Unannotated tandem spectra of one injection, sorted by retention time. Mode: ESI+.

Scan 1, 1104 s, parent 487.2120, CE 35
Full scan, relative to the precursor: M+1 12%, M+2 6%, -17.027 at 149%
STRONG: 146.994; 397.076
WEAK: 146.147; 182.211; 208.948; 229.198; 278.957; 291.314; 397.703; 401.129; 408.366; 441.171

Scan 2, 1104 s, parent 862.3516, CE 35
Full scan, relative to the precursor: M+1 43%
STRONG: 303.266; 734.159
WEAK: 635.961

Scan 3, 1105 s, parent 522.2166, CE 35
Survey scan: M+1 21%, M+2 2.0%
STRONG: 182.056; 183.092
WEAK: 165.025; 166.000; 394.238

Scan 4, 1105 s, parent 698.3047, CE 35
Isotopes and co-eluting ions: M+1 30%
STRONG: 355.084; 358.168; 501.289; 527.910; 566.075; 569.243
WEAK: 320.708; 369.179

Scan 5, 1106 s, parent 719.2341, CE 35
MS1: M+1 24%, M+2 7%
STRONG: 379.237; 556.934; 659.918; 673.674
WEAK: 277.105; 528.956; 586.754

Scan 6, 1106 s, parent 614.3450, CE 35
STRONG: 433.052; 480.236; 522.938; 524.744; 567.989; 570.224
WEAK: 355.190; 386.111; 438.180; 443.439; 507.956; 526.075; 550.103

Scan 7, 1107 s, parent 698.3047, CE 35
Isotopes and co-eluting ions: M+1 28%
STRONG: 404.870; 547.447; 569.138; 581.933; 653.256; 680.284
WEAK: 667.903

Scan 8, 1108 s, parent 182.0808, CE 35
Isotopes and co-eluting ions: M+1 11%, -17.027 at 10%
STRONG: 165.004
WEAK: 135.998

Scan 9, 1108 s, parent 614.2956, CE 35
STRONG: 442.980; 523.230
WEAK: 331.929; 394.680; 405.315; 431.937; 470.318; 481.041; 482.395; 509.306; 524.067; 549.681; 550.337; 567.984; 595.918; 596.689

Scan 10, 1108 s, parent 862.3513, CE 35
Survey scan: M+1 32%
STRONG: 390.936; 671.120; 672.826; 804.906; 845.218

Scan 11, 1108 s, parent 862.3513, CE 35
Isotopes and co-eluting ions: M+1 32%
STRONG: 581.308; 626.939

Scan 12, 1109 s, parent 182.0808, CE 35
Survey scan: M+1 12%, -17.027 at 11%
STRONG: 136.004; 165.063

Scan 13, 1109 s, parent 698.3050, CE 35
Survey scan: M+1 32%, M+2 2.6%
STRONG: 530.085
WEAK: 360.185; 438.939; 519.795; 569.229; 570.740; 654.031; 656.297

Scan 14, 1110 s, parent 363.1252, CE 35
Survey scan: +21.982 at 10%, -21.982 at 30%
STRONG: 182.047; 231.079; 272.936; 281.098; 315.100; 316.250; 333.231; 345.192
WEAK: 165.049; 183.233; 197.078; 199.852; 200.911; 216.208; 234.044; 255.923; 260.959; 272.180; 274.085; 275.247; 282.231; 283.961; 296.015; 303.198; 317.239; 318.146; 326.853; 334.131

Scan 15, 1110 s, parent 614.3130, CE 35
STRONG: 443.124; 567.992
WEAK: 323.667; 330.188; 332.679; 351.363; 388.024; 404.987; 444.120; 480.721; 482.088; 485.313; 523.580; 528.301; 569.481

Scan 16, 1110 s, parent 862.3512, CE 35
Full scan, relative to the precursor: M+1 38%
STRONG: 675.214; 690.793

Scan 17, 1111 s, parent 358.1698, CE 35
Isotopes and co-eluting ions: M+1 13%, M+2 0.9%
STRONG: 258.840; 294.882; 340.750
WEAK: 115.034; 208.841; 257.996

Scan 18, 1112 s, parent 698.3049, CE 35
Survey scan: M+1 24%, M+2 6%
STRONG: 530.109; 602.029
WEAK: 223.960; 360.095; 460.065; 509.363; 517.358; 561.276; 610.090; 613.238; 654.146

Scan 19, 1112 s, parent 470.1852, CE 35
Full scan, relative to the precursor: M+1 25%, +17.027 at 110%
STRONG: 245.025; 338.987; 425.243; 452.710; 453.429
WEAK: 162.881; 181.860; 260.900; 261.989; 296.046; 299.885; 319.086; 323.171; 325.031; 338.148; 341.010; 347.072; 348.813; 355.398; 356.008; 360.709; 367.149; 379.161; 381.086; 407.436; 426.342; 435.397

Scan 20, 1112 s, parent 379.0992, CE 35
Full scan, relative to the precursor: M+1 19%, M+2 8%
STRONG: 247.142; 248.152; 251.171; 305.267; 306.141; 335.998; 361.309; 362.298
WEAK: 112.003; 129.063; 204.076; 216.153; 233.134; 234.114; 240.960; 283.306; 290.036; 307.115; 312.943; 316.296; 331.140; 334.098; 343.150; 344.422; 351.436; 370.686

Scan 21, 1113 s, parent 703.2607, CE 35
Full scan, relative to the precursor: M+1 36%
STRONG: 319.056; 365.120; 394.865; 441.111; 497.152; 524.218; 534.780
WEAK: 199.030; 252.941; 271.138; 288.957; 362.274; 365.853; 396.903; 433.122; 451.170; 479.168; 523.559; 576.358; 674.228

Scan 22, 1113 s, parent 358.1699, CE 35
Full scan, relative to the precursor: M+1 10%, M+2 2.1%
STRONG: 258.954; 294.849; 340.828
WEAK: 114.908; 208.837; 258.159; 339.829

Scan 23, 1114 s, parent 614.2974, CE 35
STRONG: 310.362; 396.338; 405.136; 430.223; 431.078; 432.116; 443.967; 485.099; 530.970; 550.096; 567.839; 596.091
WEAK: 356.364; 374.145; 525.040; 568.517

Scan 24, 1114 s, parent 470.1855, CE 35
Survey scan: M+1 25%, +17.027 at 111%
STRONG: 245.170; 425.199
WEAK: 235.101; 262.210; 276.984; 296.132; 308.730; 323.325; 335.185; 336.953; 338.104; 340.909; 342.123; 364.333; 367.281; 370.153; 379.245; 385.287; 407.131; 427.494

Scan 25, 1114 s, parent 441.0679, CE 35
STRONG: 395.144
WEAK: 422.035; 423.292

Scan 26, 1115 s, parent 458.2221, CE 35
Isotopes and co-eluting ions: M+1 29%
STRONG: 250.213; 277.222; 294.960; 330.735; 354.327; 361.694; 411.988; 412.818; 440.375; 448.934
WEAK: 160.035; 168.986; 184.151; 191.102; 193.042; 201.122; 249.312; 296.177; 306.166; 326.005; 329.127; 341.157; 355.129; 358.055; 366.308; 367.887; 395.177; 414.404; 417.247; 431.851; 439.525; 441.426

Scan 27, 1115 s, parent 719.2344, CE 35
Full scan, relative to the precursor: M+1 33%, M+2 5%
STRONG: 334.071; 554.075; 653.090
WEAK: 379.328; 462.713

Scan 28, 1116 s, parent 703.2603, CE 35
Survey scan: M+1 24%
STRONG: 363.129; 531.344; 532.844; 537.330; 613.394; 637.495; 659.989
WEAK: 480.764; 591.271

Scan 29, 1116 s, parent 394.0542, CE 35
STRONG: 364.159
WEAK: 376.169

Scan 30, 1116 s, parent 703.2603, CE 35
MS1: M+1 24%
STRONG: 289.059; 365.199; 497.079; 526.960; 572.705; 575.888
WEAK: 217.124; 273.195; 301.185; 307.022; 319.078; 345.299; 389.339; 395.235; 414.876; 433.401; 507.005; 555.177; 574.094; 607.364; 615.172

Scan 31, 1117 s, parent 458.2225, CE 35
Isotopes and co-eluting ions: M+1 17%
STRONG: 250.036; 294.965; 368.295; 369.751; 395.203; 440.061
WEAK: 160.017; 182.062; 208.894; 232.088; 258.748; 277.252; 282.209; 296.115; 316.041; 318.700; 322.285; 325.224; 325.970; 328.149; 328.932; 331.103; 331.807; 339.202; 341.160; 353.862; 361.289; 382.883; 395.930; 411.177; 412.489; 413.330; 441.147

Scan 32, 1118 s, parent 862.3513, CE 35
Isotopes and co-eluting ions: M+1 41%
STRONG: 540.210; 772.253

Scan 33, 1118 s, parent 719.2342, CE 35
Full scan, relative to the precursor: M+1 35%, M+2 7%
STRONG: 245.210; 511.789; 588.205; 657.245; 666.141
WEAK: 703.225

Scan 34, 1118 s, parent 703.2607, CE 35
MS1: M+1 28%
STRONG: 363.121; 532.657; 657.022
WEAK: 293.840; 318.762; 401.349; 511.035; 537.425; 604.900; 617.378; 658.818

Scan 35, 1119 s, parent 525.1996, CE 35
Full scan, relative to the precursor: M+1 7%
STRONG: 182.025; 183.037
WEAK: 165.047; 166.051; 184.014; 344.801; 379.205; 393.136; 395.130; 396.017

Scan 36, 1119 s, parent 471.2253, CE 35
STRONG: 245.037; 425.141
WEAK: 260.818; 262.956; 272.177; 277.067; 286.868; 296.181; 303.007; 322.779; 336.963; 365.107; 367.042; 374.257; 395.238; 397.117; 399.335; 423.861; 426.308; 435.367; 440.850; 453.225

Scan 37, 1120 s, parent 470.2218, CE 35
STRONG: 295.094; 337.411; 338.097; 340.995; 424.001
WEAK: 181.937; 224.276; 262.141; 290.260; 292.198; 292.953; 296.168; 340.132; 357.829; 364.094; 365.029; 365.898; 378.134; 426.214; 451.834; 453.092

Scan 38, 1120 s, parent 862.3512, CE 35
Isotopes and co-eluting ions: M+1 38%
STRONG: 303.076; 576.893

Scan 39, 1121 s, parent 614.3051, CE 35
STRONG: 362.023; 438.269; 485.090; 523.323; 595.018
WEAK: 293.235; 411.397; 482.451; 548.113; 579.307

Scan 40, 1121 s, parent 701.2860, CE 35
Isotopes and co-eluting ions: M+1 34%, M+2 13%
STRONG: 530.520; 531.124
WEAK: 418.883; 509.147; 539.298; 572.290; 609.168; 682.523

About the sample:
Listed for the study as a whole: Petroselinum crispum, blank sample
Instrument: LTQ-FT (Thermo Fisher Scientific)
Run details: tissue: root; organism: Petroselinum crispum; cultivar: Paramount; treatment: cultivation shelf grown
Dataset: LC-MS analysis of parsley
Repository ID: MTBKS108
